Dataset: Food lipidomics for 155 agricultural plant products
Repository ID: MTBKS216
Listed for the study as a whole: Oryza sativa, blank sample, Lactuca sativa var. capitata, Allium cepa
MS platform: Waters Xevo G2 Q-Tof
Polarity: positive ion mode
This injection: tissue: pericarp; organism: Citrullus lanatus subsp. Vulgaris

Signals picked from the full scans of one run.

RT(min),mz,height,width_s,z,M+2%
5.79,664.591,8.3e2,7,-,-
5.79,931.781,6.2e2,4,-,-
5.80,962.743,1.0e3,4,-,-
5.80,844.679,9.4e2,4,1,-
5.80,886.684,4.6e2,6,-,-
5.80,681.576,4.5e2,6,-,-
5.80,1054.814,4.3e2,7,-,-
5.80,789.626,4.2e2,10,-,-
5.80,742.655,4.1e2,8,-,-
5.81,892.539,9.6e2,9,-,-
5.81,895.539,5.9e2,16,-,-
5.81,843.712,5.4e2,7,-,-
5.81,568.430,4.9e2,8,-,-
5.83,190.959,1.2e3,14,-,-
5.83,788.598,5.9e2,3,-,-
5.83,597.540,4.6e2,6,-,-
5.83,784.683,4.5e2,10,-,-
5.83,758.686,3.3e2,5,-,-
5.83,156.137,3.2e2,19,-,-
5.83,129.097,3.2e2,9,-,-
5.84,842.611,7.5e2,2,-,-
5.84,699.599,5.6e2,4,-,-
5.84,785.590,5.3e2,16,-,-
5.84,858.597,4.9e2,7,-,-
5.84,903.566,4.7e2,6,-,-
5.84,860.611,4.5e2,6,-,-
5.84,728.645,3.9e2,10,-,-
5.85,888.553,1.1e3,6,-,-
5.85,780.564,8.3e2,7,-,-
5.85,199.167,5.7e2,12,-,-
5.85,1058.749,3.8e2,8,-,-
5.85,149.024,3.6e2,6,-,-
5.85,1094.818,3.4e2,5,-,-
5.87,401.288,4.8e2,5,-,-
5.87,730.647,4.0e2,5,-,-
5.88,552.437,8.0e2,12,-,-
5.88,1054.790,7.3e2,6,1,-
5.88,279.156,5.0e2,17,-,-
5.88,712.686,4.8e2,7,-,-
5.88,1021.788,4.2e2,5,-,-
5.90,836.638,4.9e2,4,-,-
5.90,338.338,3.7e2,10,-,-
5.90,125.106,3.3e2,31,-,-
5.91,1074.779,6.1e2,8,-,-
5.91,207.151,5.3e2,5,-,-
5.91,785.584,5.3e2,8,-,-
5.91,771.731,5.1e2,5,-,-
5.91,845.624,4.2e2,5,-,-
5.91,875.647,3.6e2,4,-,-
5.93,869.687,1.3e3,8,-,-
5.93,760.590,6.5e2,8,-,-
5.93,129.103,3.9e2,5,-,-
5.93,887.673,3.7e2,20,-,-
5.95,529.462,9.6e2,7,-,-
5.95,425.290,9.6e2,9,-,-
5.95,915.720,5.0e2,7,-,-
5.95,908.734,4.8e2,11,-,-
5.97,1022.786,1.4e3,9,1,-
5.97,873.627,1.1e3,8,-,-
5.97,898.748,1.0e3,7,-,-
5.97,1008.758,8.3e2,9,-,-
5.97,724.687,7.8e2,6,-,-
5.97,862.684,7.3e2,8,-,-
5.97,552.429,7.0e2,10,-,-
5.97,1004.782,6.9e2,6,-,-
5.97,167.035,5.3e2,13,-,-
5.97,877.633,5.0e2,7,-,-
5.97,909.755,4.5e2,5,-,-
5.97,155.118,4.4e2,14,-,-
5.97,892.557,3.9e2,7,-,-
5.97,827.662,3.7e2,7,-,-
5.99,725.706,7.3e2,6,-,-
5.99,826.678,7.2e2,6,-,-
5.99,190.955,7.0e2,6,-,-
5.99,844.594,5.1e2,6,-,-
5.99,551.427,5.0e2,7,-,-
5.99,605.555,4.2e2,6,-,-
6.00,758.571,1.4e3,8,-,-
6.00,785.595,5.4e2,7,-,-
6.00,888.731,4.6e2,5,-,-
6.00,611.486,4.0e2,6,-,-
6.02,392.288,6.0e2,11,-,-
6.02,780.547,5.9e2,13,-,-
6.02,996.783,5.9e2,5,-,-
6.03,886.731,1.0e3,6,-,-
6.03,757.571,7.7e2,10,-,-
6.03,892.518,6.6e2,6,-,-
6.03,843.680,3.7e2,7,-,-
6.04,840.655,1.3e3,5,-,-
6.04,836.640,1.0e3,6,-,-
6.04,748.601,9.0e2,5,-,-
6.04,872.749,8.3e2,10,-,-
6.04,844.616,7.2e2,5,-,-
6.04,786.581,7.2e2,17,-,-
6.04,873.735,7.0e2,15,-,-
6.04,139.121,5.3e2,18,-,-
6.04,795.657,5.0e2,10,-,-
6.04,765.629,4.1e2,14,-,-
6.04,1066.747,3.7e2,3,-,-
6.04,1034.805,3.6e2,2,-,-
6.05,1060.788,1.3e3,7,-,-
6.05,699.258,6.4e2,3,-,-
6.05,142.123,3.7e2,5,-,-
6.06,1073.804,9.0e2,8,-,-
6.06,698.256,8.0e2,4,-,-
6.06,171.152,7.2e2,9,-,-
6.06,1100.800,6.2e2,5,-,-
6.06,568.431,5.3e2,5,-,-
6.06,796.650,3.6e2,7,-,-
6.06,944.761,3.2e2,7,-,-
6.07,1073.824,9.4e2,13,-,-
6.07,814.653,7.6e2,4,-,-
6.07,149.026,7.6e2,10,-,-
6.07,850.627,6.9e2,9,-,-
6.07,787.609,6.1e2,10,-,-
6.07,963.772,5.7e2,3,-,-
6.07,654.630,3.5e2,3,-,-
6.09,824.684,8.6e2,3,-,-
6.09,813.657,8.3e2,7,-,-
6.09,823.667,8.0e2,7,-,-
6.09,666.601,6.2e2,7,-,-
6.10,840.648,7.8e2,3,-,-
6.10,898.735,6.2e2,9,-,-
6.10,810.681,3.2e2,5,-,-
6.12,823.638,9.0e2,5,-,-
6.12,886.648,6.9e2,10,-,-
6.12,690.508,4.9e2,15,-,-
6.12,780.581,4.4e2,8,-,-
6.12,363.268,4.0e2,5,-,-
6.15,871.800,8.8e2,9,-,-
6.15,1032.801,8.3e2,6,-,-
6.15,858.619,7.0e2,8,-,-
6.15,785.662,4.9e2,8,1,-
6.15,868.702,3.3e2,9,-,-
6.15,827.640,3.3e2,12,-,-
6.15,129.103,3.2e2,7,-,-
6.18,874.725,5.4e2,18,-,-
6.18,943.732,5.0e2,8,-,-
6.18,301.216,3.6e2,18,-,-
6.20,397.387,1.3e3,8,-,-
6.20,870.712,1.2e3,10,-,-
6.20,910.754,5.1e2,8,-,-
6.20,409.384,4.7e2,12,-,-
6.20,839.667,4.0e2,8,-,-
6.20,846.738,3.2e2,12,-,-
6.23,874.744,8.6e2,13,-,-
6.23,165.131,6.9e2,6,-,-
6.23,781.550,4.5e2,7,1,-
6.23,450.354,4.3e2,13,-,-
6.23,900.659,3.2e2,5,-,-
6.26,147.930,1.1e3,8,-,-
6.26,1010.784,9.1e2,6,-,-
6.26,759.587,5.9e2,14,-,-
6.26,207.151,5.0e2,8,-,-
6.26,338.342,3.7e2,9,-,-
6.26,939.764,3.4e2,4,-,-
6.27,451.482,8.5e2,4,-,-
6.27,855.663,7.8e2,6,-,-
6.27,900.765,4.6e2,8,-,-
6.27,165.124,3.9e2,5,-,-
6.27,784.548,3.5e2,8,-,-
6.27,156.134,3.2e2,10,-,-
6.28,170.130,1.3e3,19,-,-
6.28,782.654,4.9e2,2,-,-
6.29,863.671,1.1e3,4,-,-
6.29,668.660,7.9e2,3,-,-
6.29,757.555,4.3e2,19,-,-
6.30,620.578,7.2e2,5,-,-
6.30,408.450,6.5e2,5,-,-
6.30,1080.762,3.7e2,3,-,-
6.30,647.564,3.6e2,5,-,-
6.31,979.770,1.2e3,2,1,-
6.31,939.747,4.7e2,3,-,-
6.32,756.546,1.1e3,6,-,-
6.32,638.636,4.0e2,3,-,-
6.32,139.124,3.7e2,9,-,-
6.32,158.156,3.6e2,4,-,-
6.33,893.535,1.1e3,8,-,-
6.33,570.522,1.1e3,4,-,-
6.33,982.776,5.6e2,4,-,-
6.33,875.601,5.6e2,4,-,-
6.33,864.690,5.5e2,5,-,-
6.33,998.793,5.0e2,4,1,-
6.34,760.587,8.9e2,24,-,-
6.34,784.583,7.2e2,4,-,-
6.34,858.637,4.0e2,4,-,-
6.34,279.157,3.7e2,12,-,-
6.35,1030.794,1.3e3,6,-,-
6.35,684.642,4.9e2,9,-,-
6.35,981.763,3.9e2,7,-,-
6.35,688.495,3.5e2,6,-,-
6.36,786.607,6.4e2,8,-,-
6.36,734.665,6.0e2,2,1,-
6.36,171.152,5.7e2,4,-,-
6.37,709.709,5.1e2,4,-,-
6.37,785.613,4.8e2,2,-,-
6.37,728.571,4.7e2,4,-,-
6.37,740.708,3.7e2,6,-,-
6.37,895.546,3.7e2,10,-,-
6.37,884.742,3.4e2,8,-,-
